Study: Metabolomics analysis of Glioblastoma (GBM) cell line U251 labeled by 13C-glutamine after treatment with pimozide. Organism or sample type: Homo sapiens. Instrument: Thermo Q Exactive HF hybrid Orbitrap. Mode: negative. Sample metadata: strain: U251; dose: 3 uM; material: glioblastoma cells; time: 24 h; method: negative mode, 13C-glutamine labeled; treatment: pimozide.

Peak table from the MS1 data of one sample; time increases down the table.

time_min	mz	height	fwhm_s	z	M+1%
1.03	126.881	1.7e6	1	-	-
1.03	74.025	1.5e6	1	-	-
1.03	88.040	1.3e6	1	-	-
1.03	134.047	1.2e6	0	-	-
1.03	128.878	9.9e5	1	-	-
1.03	159.845	2.1e5	1	-	-
1.04	170.871	9.9e5	1	-	-
1.04	172.023	8.6e5	1	-	-
1.04	116.972	7.0e5	1	-	-
1.04	172.868	6.7e5	1	-	-
1.04	156.028	5.5e5	1	-	-
1.04	127.001	3.6e5	1	-	-
1.04	244.876	3.2e5	1	-	-
1.04	128.960	3.0e5	1	-	-
1.04	108.013	2.3e5	1	-	-
1.04	145.999	2.3e5	1	-	-
1.04	180.899	2.2e5	1	-	-
1.04	118.969	2.2e5	1	-	-
1.04	138.921	1.9e5	1	-	-
1.04	300.878	1.8e5	1	-	-
1.04	470.765	1.8e5	1	-	-
1.04	230.899	1.6e6	1	-	-
1.04	170.944	1.3e6	1	-	-
1.04	290.855	1.2e6	1	-	-
1.04	296.890	1.2e6	1	-	-
1.04	302.835	8.1e5	1	-	-
1.04	304.832	7.9e5	1	-	-
1.04	323.146	7.9e5	1	-	-
1.04	298.887	7.8e5	1	-	-
1.04	238.931	7.8e5	1	-	-
1.04	356.845	7.6e5	1	-	-
1.04	354.848	6.2e5	1	-	-
1.04	129.976	6.0e5	1	-	-
1.04	222.049	6.0e5	1	-	-
1.04	212.021	5.9e5	1	-	-
1.04	120.928	5.3e5	1	-	-
1.04	414.804	5.1e5	1	-	-
1.04	460.736	4.2e5	1	-	-
1.04	364.787	4.0e5	1	-	-
1.04	522.689	3.9e5	1	-	-
1.04	163.991	3.8e5	1	-	-
1.04	412.807	3.7e5	1	-	-
1.04	480.705	3.7e5	1	-	-
1.04	238.842	3.6e5	1	-	-
1.04	422.746	3.5e5	1	-	-
1.04	191.995	3.5e5	1	-	-
1.04	298.798	3.4e5	1	-	-
1.04	306.829	3.4e5	1	-	-
1.04	472.762	3.3e5	1	-	-
1.04	596.623	3.2e5	1	-	-
1.04	538.663	3.0e5	1	-	-
1.04	335.980	2.9e5	1	-	-
1.04	244.897	2.9e5	1	-	-
1.04	180.973	2.9e5	1	-	-
1.04	578.650	2.8e5	1	-	-
1.04	466.728	2.8e5	1	-	-
1.04	126.003	2.7e5	1	-	-
1.04	240.928	2.6e5	1	-	-
1.04	232.897	2.5e5	1	-	-
1.04	312.864	2.5e5	1	-	-
1.04	458.693	2.5e5	1	-	-
1.04	246.874	2.4e5	1	-	-
1.04	416.800	2.3e5	1	-	-
1.04	310.778	2.3e5	1	-	-
1.04	638.516	2.3e5	1	-	-
1.04	518.695	2.3e5	1	-	-
1.04	530.720	2.3e5	1	-	-
1.04	451.897	2.3e5	1	-	-
1.04	532.717	2.2e5	1	-	-
1.04	284.098	1.8e5	1	-	-
1.04	222.868	1.6e6	1	-	-
1.04	344.820	1.5e6	1	-	-
1.04	296.801	1.5e6	1	-	-
1.04	396.744	1.4e6	1	-	-
1.04	118.931	1.3e6	1	-	-
1.04	452.705	1.3e6	1	-	-
1.04	330.142	1.3e6	1	-	-
1.04	352.762	1.2e6	1	-	-
1.04	404.775	1.2e6	1	-	-
1.04	235.056	1.1e6	1	-	-
1.04	161.994	1.0e6	1	-	-
1.04	392.750	9.8e5	1	-	-
1.04	282.823	9.6e5	1	-	-
1.04	512.660	9.4e5	1	-	-
1.04	236.845	9.3e5	1	-	-
1.04	348.814	9.2e5	1	-	-
1.04	354.759	8.8e5	1	-	-
1.04	462.733	8.6e5	1	-	-
1.04	406.772	8.6e5	1	-	-
1.04	381.913	8.5e5	2	-	-
1.04	340.783	7.9e5	1	-	-
1.04	164.957	7.8e5	1	-	-
1.04	464.730	7.5e5	1	-	-
1.04	402.778	7.5e5	1	-	-
1.04	350.765	7.4e5	1	-	-
1.04	450.708	7.2e5	1	-	-
1.04	510.663	7.0e5	1	-	-
1.04	236.866	6.6e5	1	-	-
1.04	570.619	6.4e5	1	-	-
1.04	362.791	6.3e5	1	-	-
1.04	456.699	6.1e5	1	-	-
1.04	568.622	5.7e5	1	-	-
1.04	398.741	5.4e5	1	-	-
1.04	520.691	5.3e5	1	-	-
1.04	294.824	5.1e5	1	-	-
1.04	222.915	5.0e5	1	-	-
1.04	420.748	4.9e5	1	-	-
1.04	276.024	4.9e5	1	-	-
1.04	514.655	4.8e5	1	-	-
1.04	572.616	4.7e5	1	-	-
1.04	478.707	4.6e5	1	-	-
1.04	528.635	4.6e5	1	-	-
1.04	333.983	4.6e5	1	-	-
1.04	360.793	4.2e5	1	-	-
1.04	508.667	4.0e5	1	-	-
1.04	466.682	3.9e5	1	-	-
1.04	530.628	3.3e5	1	-	-
1.04	391.941	3.3e5	1	-	-
1.04	397.887	3.3e5	2	-	-
1.04	692.484	3.2e5	1	-	-
1.04	393.939	3.1e5	1	-	-
1.04	418.751	3.1e5	1	-	-
1.04	536.667	2.9e5	1	-	-
1.04	255.075	2.9e5	2	-	-
1.04	410.745	2.8e5	2	-	-
1.04	356.756	2.8e5	1	-	-
1.04	794.424	2.6e5	1	-	-
1.04	518.648	1.9e5	1	-	-
1.04	298.114	1.5e6	1	-	-
1.04	454.702	1.3e6	1	-	-
1.04	168.858	1.3e6	2	-	-
1.04	516.609	9.5e5	2	-	-
1.04	203.029	9.5e5	1	-	-
1.04	410.717	8.0e5	1	-	-
1.04	259.090	7.7e5	1	-	-
1.04	300.749	7.6e5	2	-	-
1.04	234.848	7.5e5	1	-	-
1.04	468.675	7.3e5	1	-	-
1.04	412.716	7.1e5	1	-	-
1.04	470.674	6.6e5	1	-	-
1.04	586.595	5.1e5	1	-	-
1.04	352.783	5.0e5	1	-	-
1.04	472.673	4.8e5	1	-	-
1.04	399.883	4.6e5	1	-	-
1.04	580.648	4.6e5	1	-	-
1.04	464.642	4.3e5	1	-	-
1.04	812.394	4.0e5	1	-	-
1.04	408.723	3.9e5	1	-	-
1.04	694.482	3.6e5	1	-	-
1.04	414.714	3.4e5	1	-	-
1.04	350.786	3.2e5	2	-	-
1.04	590.539	2.6e5	1	-	-
1.04	350.809	2.0e5	1	-	-
1.04	519.794	1.9e5	2	-	-
1.04	354.781	1.9e5	1	-	-
1.04	584.598	1.9e5	1	-	-
1.04	119.947	1.6e6	2	-	-
1.04	576.564	1.4e6	1	-	-
1.04	224.819	1.3e6	2	-	-
1.04	340.736	1.2e6	2	-	-
1.04	228.813	1.0e6	2	-	-
1.04	170.855	5.2e5	2	-	-
1.04	618.551	5.1e5	1	-	-
1.04	561.780	4.2e5	1	-	-
1.04	810.397	3.8e5	1	-	-
1.04	508.624	3.0e5	1	-	-
1.05	234.868	9.1e5	2	-	-
1.05	291.926	7.3e5	1	-	-
1.05	293.924	7.2e5	1	-	-
1.05	235.965	6.4e5	1	-	-
1.05	398.695	6.3e5	1	-	-
1.05	498.638	6.3e5	1	-	-
1.05	332.750	5.5e5	2	-	-
1.05	636.520	5.0e5	1	-	-
1.05	592.538	4.7e5	1	-	-
1.05	121.944	4.6e5	2	-	-
1.05	351.882	4.1e5	1	-	-
1.05	277.948	3.9e5	0	-	-
1.05	474.625	3.6e5	1	-	-
1.05	349.884	3.2e5	1	-	-
1.05	566.581	3.2e5	1	-	-
1.05	808.401	3.1e5	1	-	-
1.05	446.718	3.0e5	1	-	-
1.05	676.511	2.9e5	1	-	-
1.05	469.796	2.8e5	1	-	-
1.05	516.648	1.8e5	1	-	-
1.05	525.756	1.8e5	1	-	-
1.05	560.591	1.7e6	1	-	-
1.05	500.634	1.7e6	1	-	-
1.05	288.769	1.6e6	2	-	-
1.05	388.712	1.5e6	2	-	-
1.05	402.689	1.5e6	2	-	-
1.05	562.588	1.4e6	2	-	-
1.05	460.647	1.4e6	2	-	-
1.05	400.692	1.4e6	2	-	-
1.05	518.606	1.4e6	1	-	-
1.05	383.907	1.3e6	4	-	-
1.05	458.650	1.3e6	2	-	-
1.05	166.860	1.2e6	2	-	-
1.05	558.594	1.2e6	1	-	-
